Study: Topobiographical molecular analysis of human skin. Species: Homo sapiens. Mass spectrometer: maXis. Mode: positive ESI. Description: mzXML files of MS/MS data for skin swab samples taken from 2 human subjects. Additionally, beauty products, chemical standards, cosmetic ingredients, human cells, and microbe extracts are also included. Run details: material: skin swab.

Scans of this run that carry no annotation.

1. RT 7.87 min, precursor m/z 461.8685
MZ Intensity
455.3278 100.0
452.8507 80.1
173.1531 71.6
455.8298 40.1
453.3505 39.5
383.3114 38.9
214.1531 31.6
272.1950 29.8
243.1751 25.0
456.3283 15.4
115.1113 15.0
185.1328 14.1
362.3280 13.4
301.2181 13.0
384.3161 13.0
231.1939 12.5
233.1698 11.0
461.8621 10.6

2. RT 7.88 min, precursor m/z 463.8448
MZ Intensity
455.3269 100.0
463.8380 79.5
173.1531 74.8
383.3126 49.3
243.1747 45.2
455.8289 43.4
214.1546 40.7
115.1103 37.2
452.8484 32.3
272.1955 24.3
231.1938 22.5
185.1321 22.2
301.2162 22.0
456.3282 20.8
453.3490 20.7
117.0906 17.3
384.3169 14.3
269.7166 13.2

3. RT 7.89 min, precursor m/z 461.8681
MZ Intensity
455.3252 100.0
452.8479 87.4
173.1527 52.3
455.8297 40.7
383.3117 39.2
243.1746 39.1
115.1103 32.6
453.3497 25.9
214.1531 24.9
231.1940 24.4
272.1937 23.3
453.8539 22.1
298.7327 18.6
269.7216 18.2
301.2135 17.9
233.1732 15.1
405.3107 11.6
117.0897 11.5

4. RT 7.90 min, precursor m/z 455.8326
MZ Intensity
173.1527 100.0
214.1528 66.3
115.1110 54.2
231.1969 42.2
233.1725 30.2
117.0903 29.9
289.2354 27.6
185.1339 27.1
453.3541 26.6
361.3305 24.1
243.1752 20.1
232.1978 19.1
272.1945 17.1
378.3565 16.6
301.2141 16.3
455.8259 15.3
118.0950 14.3
175.1288 13.8

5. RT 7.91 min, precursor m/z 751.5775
MZ Intensity
751.5735 100.0
173.1518 9.3
115.1096 4.7
117.0896 3.8
175.1334 3.4
231.1935 3.3
749.5405 2.5
233.1734 2.3
659.4540 2.3
289.2352 1.9
743.5604 1.8
234.1707 1.8
746.0380 1.7
429.2824 1.4
291.2176 1.4
371.2344 1.4
497.3383 1.4
747.3228 1.4

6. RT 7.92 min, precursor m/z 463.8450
MZ Intensity
455.3261 100.0
463.8413 91.5
173.1532 63.4
455.8286 54.0
452.8470 38.7
115.1107 27.0
231.1964 24.2
243.1750 22.4
456.3298 19.8
453.3509 18.7
214.1525 17.6
272.1953 16.4
330.2367 14.2
269.7173 13.9
117.0909 13.4
175.1322 12.3
453.8493 12.0
383.3115 11.4

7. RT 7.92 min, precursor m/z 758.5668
MZ Intensity
757.0341 100.0
756.5259 64.4
754.5525 48.3
755.5557 24.2
758.5630 24.2
755.0488 21.1
272.1971 14.8
115.1122 13.0
175.1332 12.7
756.0490 10.6
231.1960 10.0
107.9629 9.1
425.3197 8.2
429.3012 8.2
173.1490 7.6
365.1841 7.6
425.2828 7.6
348.2910 7.3

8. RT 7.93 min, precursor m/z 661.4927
MZ Intensity
661.4882 100.0
657.5295 16.2
658.5291 15.0
365.1424 8.4
641.5126 8.4
659.5341 8.0
185.1440 7.1
642.5084 6.1
145.1243 5.2
367.2615 5.2
420.3851 5.2
640.5649 5.2
217.1831 5.0
174.1478 4.8
241.1503 4.8
289.2419 4.8
296.8587 4.8
115.1072 4.6

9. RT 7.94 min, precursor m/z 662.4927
MZ Intensity
662.4872 100.0
145.1210 24.0
659.5115 20.0
289.2404 19.4
242.2008 17.1
314.3281 14.3
440.7130 14.3
117.0908 13.7
330.2311 13.7
657.7971 13.7
448.8010 13.1
285.8634 12.6
337.1002 12.6
657.0029 12.6
433.3419 12.0
533.8314 12.0
657.4912 12.0
223.1297 11.4

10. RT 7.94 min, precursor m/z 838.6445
MZ Intensity
838.6381 100.0
117.0899 23.9
173.1510 20.4
231.1939 16.6
233.1755 16.6
289.2351 12.7
543.3829 11.3
337.8765 8.8
429.2790 8.8
681.4468 8.8
115.1093 8.5
148.0995 8.5
337.2226 8.5
234.1742 8.1
329.8085 8.1
473.7831 8.1
368.1570 7.7
510.9217 7.7

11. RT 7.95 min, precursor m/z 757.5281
MZ Intensity
754.5540 100.0
754.0492 72.5
755.0538 70.8
757.5318 31.5
755.5530 19.0
115.1113 8.7
231.1914 6.5
173.1529 5.1
272.1883 5.1
174.1518 4.6
243.1703 4.5
117.0888 4.4
753.0699 4.1
341.7724 4.0
233.1756 3.7
365.1369 3.7
753.5640 3.6
746.0399 3.4

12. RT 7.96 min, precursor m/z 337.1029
MZ Intensity
337.1037 100.0
137.9973 7.5
334.3151 7.5
317.2744 6.3
154.0963 6.0
236.0274 5.7

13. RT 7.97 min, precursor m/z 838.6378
MZ Intensity
838.6319 100.0
173.1538 22.7
115.1096 17.8
231.1977 17.4
233.1696 13.8
117.0920 10.5
489.2744 10.5
97.0975 9.7
830.7104 9.7
522.3996 9.3
529.3158 9.3
757.3721 9.3
290.2328 8.9
825.6754 8.9
214.1504 8.1
298.7553 8.1
591.5517 8.1
837.1177 8.1

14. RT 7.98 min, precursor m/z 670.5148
MZ Intensity
117.0907 100.0
530.2783 89.5
416.2488 84.2
150.0438 63.1
343.3140 63.1
241.9965 60.5
625.4862 60.5
668.4799 60.5
554.3232 57.9
565.3591 57.9
175.1312 55.3
387.3446 55.3
512.4910 55.3
644.4997 55.3
652.6363 55.3
660.5122 55.3
667.9715 55.3
668.9701 55.3

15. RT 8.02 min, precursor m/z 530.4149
MZ Intensity
530.4070 100.0
157.1239 55.1
239.1442 29.1
450.4177 22.8
173.0813 21.3
215.1599 21.3
339.9774 21.3
323.8421 20.5
142.9353 18.9
233.1895 18.1
234.1772 18.1
133.0850 16.5
265.9627 16.5
451.3232 16.5
451.4047 16.5
451.4837 16.5
495.8140 16.5
143.1002 15.7

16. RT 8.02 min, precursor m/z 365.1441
MZ Intensity
125.9815 100.0
243.0930 80.8

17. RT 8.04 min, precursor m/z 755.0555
MZ Intensity
752.0736 100.0
751.5734 77.8
752.5752 61.3
755.0516 33.8
753.0799 25.0
173.1515 23.3
117.0896 11.3
233.1742 8.5
115.1110 8.0
175.1310 5.9
231.1934 5.5
743.5622 4.8
743.0603 4.5
744.0593 4.2
241.1968 3.6

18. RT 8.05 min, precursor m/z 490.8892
MZ Intensity
481.8697 100.0
173.1523 68.8
484.3466 56.8
482.3694 56.4
482.8711 22.3
484.8471 21.9
214.1544 20.6
490.8858 20.5
115.1116 20.3
233.1725 18.1
231.1941 15.4
298.7377 14.4
243.1736 14.2
269.7186 12.0
485.3520 11.5
289.2345 11.1
117.0894 9.1
272.1956 8.4

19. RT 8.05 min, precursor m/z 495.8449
MZ Intensity
495.8384 100.0
484.3480 97.1
484.8484 85.2
492.8603 79.7
493.3611 73.5
214.1546 59.3
493.8639 44.9
243.1764 40.7
272.1949 27.1
173.1533 25.3
485.3470 23.8
115.1094 21.3
301.2150 17.5
330.2386 17.5
272.6966 16.7
117.0909 16.3
301.7168 12.7
244.1794 12.3

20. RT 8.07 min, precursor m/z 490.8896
MZ Intensity
481.8704 100.0
484.3471 88.9
482.3722 66.0
173.1523 61.6
484.8492 47.0
115.1108 30.3
233.1741 27.2
482.8740 26.3
214.1543 24.8
272.1957 21.4
231.1929 20.1
117.0900 17.6
269.7182 17.3
485.3491 16.9
301.2166 14.6
174.1565 13.4
243.1743 13.1
298.7378 12.9

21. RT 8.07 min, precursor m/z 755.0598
MZ Intensity
752.0746 100.0
752.5762 53.9
751.5712 52.6
755.0549 36.3
753.0766 17.7
173.1525 12.7
115.1105 8.0
117.0901 7.6
743.5521 6.9
233.1710 5.8
289.2363 4.7
231.1936 4.4
174.1566 3.2
429.2807 3.1

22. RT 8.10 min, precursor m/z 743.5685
MZ Intensity
173.1521 100.0
233.1722 56.7
115.1105 50.4
231.1940 48.4
269.7188 37.7
214.1547 36.7
289.2364 34.9
117.0907 28.3
270.2190 26.3
347.2793 25.1
291.2147 24.8
175.1312 22.5
243.1745 21.0
356.7780 18.7
405.3185 18.2
185.1327 15.2
174.1550 14.9
270.7194 13.4

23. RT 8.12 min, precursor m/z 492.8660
MZ Intensity
492.8601 100.0
484.3470 66.9
481.8690 53.6
173.1522 49.1
484.8483 45.0
482.3698 42.4
115.1108 25.0
231.1950 21.2
490.3853 20.6
214.1534 19.3
243.1750 18.4
269.7163 14.7
490.8845 14.7
485.3488 14.3
482.8695 14.1
272.1964 12.6
298.7387 11.6
301.2161 11.6

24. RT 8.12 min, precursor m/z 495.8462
MZ Intensity
492.8604 100.0
495.8408 73.4
493.3636 61.9
484.3480 53.3
484.8471 42.3
493.8633 36.4
243.1745 27.7
173.1523 26.5
214.1538 26.1
272.1953 22.6
485.3480 21.3
115.1106 13.1
185.1323 9.8
231.1936 8.7
272.6961 8.7
233.1750 7.6
485.8487 7.3
330.2376 6.7

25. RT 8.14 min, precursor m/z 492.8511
MZ Intensity
484.3466 100.0
481.8694 91.9
173.1523 85.6
482.3717 56.8
115.1104 49.4
484.8499 48.3
243.1730 37.9
490.3796 33.8
231.1938 30.6
272.1957 30.4
490.8851 27.2
485.3567 25.1
214.1547 24.0
269.7174 20.5
117.0896 19.8
301.2160 18.9
482.8723 15.6
185.1328 15.4

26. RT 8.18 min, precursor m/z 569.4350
MZ Intensity
569.4318 100.0
560.9168 66.8
561.4193 66.8
567.4005 27.9
563.8953 23.8
157.1226 22.9
563.3881 21.3
561.9217 19.3
566.8991 17.6
319.7426 16.0
117.0896 15.6
566.7629 14.8
291.2157 12.7
348.7563 11.5
493.4032 11.5
262.2003 11.1
206.1397 10.7
300.2300 10.7

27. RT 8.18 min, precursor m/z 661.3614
MZ Intensity
661.3564 100.0
541.4086 41.1
542.4081 17.0
265.1017 16.6
239.0893 13.4
365.1394 13.0
243.1701 12.3
581.4570 9.5
117.0907 8.7
143.9384 8.7
279.1565 8.7
499.4016 8.7
616.4555 8.7
647.6530 8.7
175.1327 8.3
385.8551 8.3
493.3464 8.3
659.4710 8.3

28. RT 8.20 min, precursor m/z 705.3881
MZ Intensity
705.3808 100.0
585.4330 20.9
365.1365 15.3
586.4291 10.7
306.8717 7.8
440.8796 7.5
574.8914 6.6
186.1215 6.3
142.9384 6.1
418.2957 6.1
137.1042 5.6
290.7199 5.6
447.8156 5.6
196.0614 5.4
284.8724 5.4
304.2235 5.4
554.3887 5.4
319.7263 5.1

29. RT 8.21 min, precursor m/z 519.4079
MZ Intensity
510.8886 100.0
519.4048 88.8
511.3897 56.6
173.1524 41.9
513.3673 33.6
174.1580 25.6
231.1948 23.9
513.8758 23.9
117.0890 23.0
115.1100 22.1
269.7166 19.0
511.8915 15.8
243.1739 14.1
241.2014 13.8
298.7380 12.6
214.1548 12.4
512.3964 11.8
347.2755 11.2

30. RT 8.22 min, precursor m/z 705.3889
MZ Intensity
705.3793 100.0
585.4326 35.7
365.1324 11.7
586.4341 10.8
337.1056 5.9
626.5179 5.7
309.1187 5.4
160.9455 4.0
418.2876 4.0
224.0571 3.8
275.0197 3.8
370.2464 3.8
409.3455 3.8
587.4337 3.8
360.9443 3.6
353.1380 3.5
628.5241 3.5
239.1041 3.3

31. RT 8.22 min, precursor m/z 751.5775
MZ Intensity
751.5729 100.0
749.4084 19.6
173.1525 14.7
115.1115 8.8
117.0896 7.4
743.0682 5.9
231.1940 5.6
233.1737 4.1
175.1318 4.0
743.5568 3.0
369.2587 2.6
445.3098 2.5
174.1547 2.3
349.2598 2.2
371.2334 2.2
289.2360 2.1
744.0483 1.9
407.2914 1.9

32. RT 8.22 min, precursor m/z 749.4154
MZ Intensity
749.4066 100.0
173.1526 98.4
115.1112 65.2
231.1921 52.3
269.7174 52.1
233.1743 46.0
629.4614 42.4
298.7390 39.1
299.2418 35.2
327.7601 31.8
743.0586 28.3
117.0899 27.5
214.1528 26.1
347.2760 25.5
289.2333 21.2
630.4628 20.0
743.5580 19.1
185.1334 18.1

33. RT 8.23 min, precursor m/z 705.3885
MZ Intensity
705.3819 100.0
585.4341 25.1
365.1339 14.5
586.4406 10.6
142.9337 10.3
625.4871 9.6
239.0858 7.9
489.3848 7.6
605.4448 7.6
603.4456 7.4
265.1010 6.9
278.2638 6.7
261.2178 6.4
337.2701 6.4
625.4167 6.4
626.5124 6.4
175.1371 6.2
228.8140 6.2

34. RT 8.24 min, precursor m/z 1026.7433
MZ Intensity
1026.7367 100.0
1022.7845 23.3
1023.7907 10.5
1021.7638 8.9
173.1527 4.3
705.3821 3.4
174.1554 3.2
1024.7910 3.1
180.0608 2.4
299.1681 2.4
746.8550 2.2
543.4196 2.1
118.1149 2.0
233.1721 2.0
247.1830 2.0
291.2094 2.0
1023.9362 2.0
177.1355 2.0

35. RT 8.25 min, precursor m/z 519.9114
MZ Intensity
510.8912 100.0
511.3928 73.5
173.1528 49.1
519.9057 44.4
513.3681 35.3
115.1109 23.0
513.8719 21.3
231.1940 20.3
511.8957 17.8
269.7168 12.8
298.7407 12.5
117.0907 10.1
243.1745 9.9
233.1740 9.1
289.2366 8.8
214.1545 8.0
301.2157 7.8
327.7600 7.2

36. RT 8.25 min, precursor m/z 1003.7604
MZ Intensity
173.1534 100.0
231.1948 75.8
115.1106 71.3
289.2361 43.0
174.1549 32.4
232.1943 28.3
907.6755 27.5
906.6702 22.5
117.0885 20.1
175.1292 18.0
911.6317 17.2
291.2101 16.8
405.3145 16.8
406.3264 16.0
347.2776 15.2
101.0952 14.8
541.3915 14.8
159.1330 14.3

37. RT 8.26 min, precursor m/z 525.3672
MZ Intensity
522.3844 100.0
522.8837 49.9
521.8830 47.8
525.3638 36.7
513.8712 35.3
514.3704 27.3
173.1516 24.7
513.3671 22.2
243.1752 21.7
523.3841 18.3
115.1095 11.9
272.1936 11.8
514.8767 11.8
231.1913 9.3
185.1366 7.7
214.1532 7.7
174.1565 7.1
272.6983 6.6

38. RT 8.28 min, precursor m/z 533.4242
MZ Intensity
533.4216 100.0
524.9066 65.9
530.3718 56.1
531.8209 36.6
141.1124 34.1
280.1772 29.3
117.0907 28.1
521.8577 26.2
525.9176 23.8
522.3577 22.6
173.1508 21.3
484.8647 21.3
531.3499 20.7
405.3173 20.1
514.7798 18.9
525.4131 17.7
510.9077 17.1
522.8488 16.5

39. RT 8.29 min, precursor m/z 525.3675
MZ Intensity
522.3830 100.0
522.8853 74.2
513.8705 51.6
525.3627 50.8
521.8804 46.6
514.3717 27.5
513.3687 18.9
523.3856 17.6
173.1523 16.8
214.1552 16.1
243.1760 12.5
514.8709 11.5
115.1098 11.2
272.1968 8.9
272.6975 8.8
231.1947 7.8
301.7159 7.6
301.2163 5.8

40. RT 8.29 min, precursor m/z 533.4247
MZ Intensity
533.4178 100.0
524.9062 55.5
530.3660 55.5
525.9114 35.8
530.8524 29.4
173.1495 28.0
530.8657 23.9
365.1400 23.4
531.3438 23.4
521.8489 20.2
511.3786 18.8
531.8358 18.8
115.1113 18.4
247.0522 18.4
522.3581 17.0
174.1536 16.5
529.3905 16.5
529.8690 15.1

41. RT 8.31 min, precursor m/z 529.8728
MZ Intensity
521.3599 100.0
529.8693 95.3
521.8532 42.4
524.9078 29.4
115.1083 23.9
173.1526 23.5
522.3702 18.8
251.1647 18.0
116.1160 16.5
232.1960 16.5
528.3376 15.7
525.4039 15.3
231.1990 14.5
191.0331 11.4
510.8796 11.4
511.3985 11.4
396.2643 10.6
117.0950 10.2

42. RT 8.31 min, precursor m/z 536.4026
MZ Intensity
533.9211 100.0
533.3495 93.7
533.4235 93.7
534.4171 71.6
524.9111 44.2
532.8461 42.1
534.3752 40.0
525.4182 36.8
513.3744 28.4
521.4233 28.4
194.0373 24.2
534.3412 24.2
139.0738 23.2
327.7823 23.2
365.1332 23.2
234.1710 22.1
214.1461 21.1
292.9012 21.1

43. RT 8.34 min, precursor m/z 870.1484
MZ Intensity
868.1596 100.0
867.6543 75.1
173.1507 20.3
115.1089 18.9
231.1943 18.3
298.7405 13.6
175.1328 13.3
429.2790 9.6
430.2863 9.6
269.7206 9.3
176.1371 8.6
185.1301 8.6
275.2340 8.0
757.0276 8.0
787.5190 7.6
859.7898 7.6
868.0411 7.6
269.8610 7.0

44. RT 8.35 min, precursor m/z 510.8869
MZ Intensity
173.1523 100.0
510.8903 75.0
115.1109 69.8
231.1927 54.4
117.0904 45.4
214.1520 40.1
175.1300 31.4
269.7177 29.0
347.2752 28.4
298.7411 27.6
243.1725 24.8
233.1734 24.3
272.1935 24.1
289.2341 22.2
241.1981 20.9
251.1845 16.7
174.1559 15.7
330.2331 14.1

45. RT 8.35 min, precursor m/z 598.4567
MZ Intensity
598.4528 100.0
589.9352 30.8
596.5010 22.8
595.9174 18.6
596.4220 18.6
176.1364 17.7
524.8546 16.5
592.9207 15.2
590.4449 14.8
596.8922 14.3
596.9311 13.5
233.1801 11.0
250.9132 9.7
158.1504 9.3
251.1998 9.3
351.2460 9.3
157.1221 8.9
215.1640 8.9

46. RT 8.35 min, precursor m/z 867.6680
MZ Intensity
867.6580 100.0
173.1514 31.1
117.0911 21.1
115.1087 16.4
175.1296 13.9
174.1534 13.6
231.1959 11.1
233.1767 11.1
429.2762 10.4
291.2225 9.6
349.2569 9.6
118.0931 9.3
145.1143 9.3
214.1588 9.3
854.5911 9.3
159.1400 8.9
189.1388 8.9
176.1364 8.2

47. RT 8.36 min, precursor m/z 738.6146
MZ Intensity
145.1208 100.0
289.2383 61.7
217.1795 31.6
173.1517 24.5
738.6042 23.9
233.1736 23.4
269.7185 18.9
117.0930 18.1
115.1114 17.0
174.1566 16.5
721.5826 16.5
505.4109 15.2
290.2439 14.4
231.1965 13.3
361.2929 12.2
407.2927 12.2
722.5822 12.0
115.0718 11.2

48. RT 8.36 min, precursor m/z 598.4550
MZ Intensity
598.4533 100.0
589.9379 33.2
590.4410 28.9
157.1200 23.2
595.9252 15.4
233.1734 14.6
596.4224 14.3
117.0902 12.5
328.2541 10.7
290.7216 9.6
592.4093 9.6
240.1599 8.9
319.7456 8.9
331.2217 8.9
373.2595 8.9
596.9217 8.9
107.0762 8.6
293.2024 8.6

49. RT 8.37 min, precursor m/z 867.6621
MZ Intensity
867.6564 100.0
173.1535 22.3
117.0917 17.8
115.1088 15.2
289.2351 12.0
233.1730 11.6
231.1948 9.2
175.1338 8.1
347.2795 6.0
407.3104 5.4
603.4112 5.4
356.7677 5.1
498.4070 5.1
588.9148 5.1
859.6331 5.1
185.1301 4.9
510.0231 4.9
96.9820 4.7

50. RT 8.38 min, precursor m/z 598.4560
MZ Intensity
598.4543 100.0
590.4406 36.0
589.9355 33.7
595.9164 20.4
592.3996 13.6
596.4078 13.6
349.2598 11.6
173.1505 11.3
157.1217 10.8
290.7246 9.6
596.4600 9.6
592.4379 9.4
590.9398 9.1
429.2732 8.8
596.5093 8.5
262.7175 7.9
487.3026 7.6
592.9174 7.6

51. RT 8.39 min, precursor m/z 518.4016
MZ Intensity
510.8909 100.0
173.1539 40.8
511.3896 32.4
115.1117 31.8
511.8974 30.9
518.4010 28.0
233.1729 22.2
513.3638 21.6
117.0910 18.4
231.1967 16.6
174.1538 15.5
512.4020 13.4
327.7589 13.1
513.8700 13.1
101.0953 12.5
214.1492 12.0
301.2231 11.7
272.1932 10.2

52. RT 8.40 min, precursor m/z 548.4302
MZ Intensity
548.4265 100.0
539.9091 64.2
540.4138 46.4
173.1518 24.6
542.3890 18.4
270.2202 13.8
540.9173 12.7
269.7181 11.6
117.0892 11.4
231.1963 10.0
327.7615 10.0
243.1763 9.3
289.2362 9.3
298.7415 9.1
542.8868 8.9
510.8846 8.3
174.1546 8.1
272.6968 7.4

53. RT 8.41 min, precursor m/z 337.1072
MZ Intensity
337.1031 100.0
303.3043 8.4
171.1615 6.6
175.1511 6.6
111.1108 6.1
177.1601 5.9
321.3132 5.9
107.9629 5.7
128.1035 5.7
95.0514 5.4
212.1983 5.4
320.2953 5.4
181.1535 5.2
253.8919 5.2
142.1266 4.7
269.8611 4.7
268.2596 3.7

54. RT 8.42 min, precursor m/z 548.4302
MZ Intensity
548.4244 100.0
539.9105 52.9
540.4119 34.2
173.1517 16.7
269.7154 15.2
542.3892 13.2
117.0902 10.3
540.9124 9.6
543.3879 8.2
231.1931 8.1
542.8892 6.1
327.7562 5.9
541.4157 5.6
115.1106 4.3
301.2087 4.3
289.2362 4.2
243.1720 4.0
298.7402 3.6

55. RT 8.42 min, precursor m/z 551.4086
MZ Intensity
551.4046 100.0
548.9249 71.9
540.4134 63.1
548.4244 44.2
549.4280 39.7
539.9107 38.3
540.9150 33.5
542.8897 27.4
231.1969 26.3
542.3855 26.2
173.1514 24.4
117.0888 20.8
272.1954 16.6
233.1729 15.3
115.1102 14.0
298.7406 11.8
299.2404 10.9
543.3926 10.7

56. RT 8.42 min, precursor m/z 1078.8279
MZ Intensity
1078.8153 100.0
115.0728 7.1
231.1928 6.2
521.4001 5.3
289.2342 4.6
1063.7858 4.5
702.8434 4.3
239.0885 4.1
117.0894 4.0
129.0728 3.8
232.1974 3.8
963.0458 3.8
315.2236 3.4
1005.7542 3.4
100.0822 3.3
251.1841 3.3
620.9651 3.3
173.1543 3.1

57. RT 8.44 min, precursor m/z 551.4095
MZ Intensity
551.4035 100.0
548.9263 79.2
539.9117 62.2
540.4127 62.0
548.4247 60.9
542.3879 48.6
173.1515 40.0
542.8893 32.5
549.4272 32.5
540.9155 25.0
231.1926 21.3
115.1109 20.8
269.7183 16.5
117.0891 12.3
301.2178 12.1
243.1731 11.7
541.4121 10.8
298.7411 10.2

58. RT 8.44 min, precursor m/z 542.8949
MZ Intensity
173.1530 100.0
540.4095 96.7
539.9095 77.1
115.1120 58.5
231.1948 53.9
214.1569 49.3
233.1741 40.5
243.1718 35.9
542.8939 34.3
298.7399 33.0
540.9114 32.0
405.3221 31.4
301.2158 31.1
269.7188 29.7
117.0901 26.8
270.2198 25.2
272.1942 23.5
185.1306 19.3

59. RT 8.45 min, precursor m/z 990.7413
MZ Intensity
173.1520 100.0
231.1937 83.3
277.0409 73.3
187.0691 70.0
327.2134 70.0
116.1180 66.6
661.4366 66.6
333.2034 63.3
697.5035 63.3
621.4135 43.3
949.6654 43.3

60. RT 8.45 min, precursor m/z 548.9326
MZ Intensity
539.9116 100.0
548.9260 76.7
540.4132 62.3
542.3886 35.4
173.1524 23.9
540.9146 20.0
542.8912 17.9
115.1103 15.1
269.7170 13.5
231.1939 13.0
298.7382 9.9
327.7591 7.9
117.0900 7.8
272.1958 6.9
233.1736 6.8
243.1742 6.3
543.3918 6.2
301.2167 5.7
